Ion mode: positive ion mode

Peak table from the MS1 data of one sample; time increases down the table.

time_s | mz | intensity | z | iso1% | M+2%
1096 | 159.975 | 6.4e1 | - | - | -
1097 | 182.985 | 1.1e2 | - | - | -
1100 | 145.935 | 4.5e1 | - | - | -
1101 | 114.970 | 5.0e1 | - | - | -
1104 | 135.949 | 3.6e1 | - | - | -
1105 | 111.974 | 3.9e1 | - | - | -
1107 | 139.969 | 6.0e1 | - | - | -
1107 | 258.890 | 5.5e1 | - | - | -
1108 | 146.941 | 3.5e1 | - | - | -
1112 | 158.010 | 4.1e1 | - | - | -
1114 | 145.935 | 5.0e1 | - | - | -
1115 | 246.872 | 4.7e1 | - | - | -
1122 | 186.965 | 3.5e1 | - | - | -
1127 | 246.869 | 3.5e1 | - | - | -
1131 | 117.940 | 6.1e1 | - | - | -
1143 | 117.940 | 6.5e1 | - | - | -
1149 | 107.955 | 5.5e1 | - | - | -
1153 | 163.946 | 4.0e1 | - | - | -
1154 | 145.936 | 5.7e1 | - | - | -
1157 | 128.956 | 5.4e1 | - | - | -
